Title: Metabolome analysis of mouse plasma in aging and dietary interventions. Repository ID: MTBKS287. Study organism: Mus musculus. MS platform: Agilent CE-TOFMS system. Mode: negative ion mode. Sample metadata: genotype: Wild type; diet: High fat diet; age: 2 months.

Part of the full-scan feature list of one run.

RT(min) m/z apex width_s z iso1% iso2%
12.23 121.316 1.9e3 6 - - -
12.23 118.552 1.6e3 6 - - -
12.24 68.998 4.7e3 4 - - -
12.24 734.003 1.9e3 4 - - -
12.25 121.522 1.9e3 5 - - -
12.26 59.922 7.9e3 5 - - -
12.26 120.172 7.5e3 23 - - -
12.26 120.216 6.1e3 3 - - -
12.27 61.472 1.9e3 5 - - -
12.27 124.035 1.9e3 6 - - -
12.27 118.692 1.7e3 7 - - -
12.27 121.676 1.6e3 7 - - -
12.28 60.184 6.9e3 12 - - -
12.29 120.689 3.0e3 6 - - -
12.29 118.198 2.1e3 8 - - -
12.29 152.059 2.0e3 49 - - -
12.29 121.432 1.8e3 5 - - -
12.31 134.043 2.8e3 41 - - -
12.32 58.941 4.8e3 4 - - -
12.32 123.993 1.8e3 13 - - -
12.33 194.988 2.3e3 11 - - -
12.33 121.701 1.6e3 7 - - -
12.33 61.883 1.4e3 5 - - -
12.34 58.767 4.3e3 5 - - -
12.35 60.464 4.3e3 8 - - -
12.36 120.472 3.9e3 4 - - -
12.38 92.224 4.7e3 14 - - -
12.39 119.943 6.8e3 7 - - -
12.39 61.527 1.7e3 7 - - -
12.41 194.984 2.4e3 8 - - -
12.41 121.368 2.0e3 5 - - -
12.41 61.582 1.6e3 5 - - -
12.42 61.920 1.4e3 6 - - -
12.44 61.705 1.6e3 7 - - -
12.45 120.485 3.9e3 6 - - -
12.45 77.022 1.4e3 6 - - -
12.46 92.190 5.0e3 9 - - -
12.46 61.815 1.4e3 7 - - -
12.47 60.206 6.5e3 4 - - -
12.47 58.856 4.1e3 4 - - -
12.48 118.603 1.7e3 3 - - -
12.49 61.222 2.3e3 4 - - -
12.51 61.490 1.7e3 3 - - -
12.52 123.989 2.0e3 7 - - -
12.53 120.172 7.2e3 9 - - -
12.53 121.290 2.1e3 6 - - -
12.55 58.865 4.1e3 4 - - -
12.55 120.760 3.1e3 9 - - -
12.55 118.331 2.0e3 7 - - -
12.55 61.363 2.0e3 5 - - -
12.55 92.705 1.5e3 5 - - -
12.57 92.224 4.3e3 10 - - -
12.57 294.982 1.8e3 21 - - -
12.57 72.997 1.4e3 13 - - -
12.58 60.166 6.9e3 5 - - -
12.58 120.612 3.2e3 9 - - -
12.60 123.993 1.8e3 13 - - -
12.61 61.870 1.5e3 5 - - -
12.62 120.830 2.6e3 9 - - -
12.62 94.991 2.2e3 45 - - -
12.63 118.678 1.7e3 5 - - -
12.63 92.689 1.5e3 5 - - -
12.64 60.156 7.1e3 5 - - -
12.64 152.063 1.9e3 6 - - -
12.65 58.941 4.6e3 5 - - -
12.67 120.172 7.4e3 5 - - -
12.67 60.636 3.5e3 7 - - -
12.67 62.029 2.6e3 3 - - -
12.67 121.252 2.2e3 8 - - -
12.67 61.281 2.1e3 7 - - -
12.67 168.992 2.0e3 3 - - -
12.68 58.616 3.8e3 8 - - -
12.70 60.464 4.5e3 7 - - -
12.70 92.336 3.1e3 6 - - -
12.72 59.922 7.9e3 5 - - -
12.72 60.166 6.7e3 3 - - -
12.72 118.128 2.0e3 7 - - -
12.73 65.998 1.4e3 6 - - -
12.74 118.793 1.7e3 7 - - -
12.74 682.031 1.4e3 5 - - -
12.76 58.941 4.6e3 9 - - -
12.76 121.682 1.5e3 5 - - -
12.77 120.747 3.0e3 4 - - -
12.77 61.112 2.7e3 5 - - -
12.77 61.172 2.4e3 5 - - -
12.77 61.527 1.7e3 8 - - -
12.77 682.021 1.7e3 42 - - -
12.78 118.160 2.1e3 3 - - -
12.78 118.876 1.5e3 5 - - -
12.78 72.993 1.4e3 12 - - -
12.80 152.063 1.7e3 4 - - -
12.81 60.184 6.8e3 30 - - -
12.81 77.023 1.8e3 7 - - -
12.81 66.002 1.3e3 21 - - -
12.82 60.148 7.1e3 4 - - -
12.82 61.153 2.5e3 5 - - -
12.82 61.869 1.4e3 7 - - -
12.83 60.717 3.1e3 6 - - -
12.84 61.090 3.1e3 9 - - -
12.84 61.472 1.7e3 6 - - -
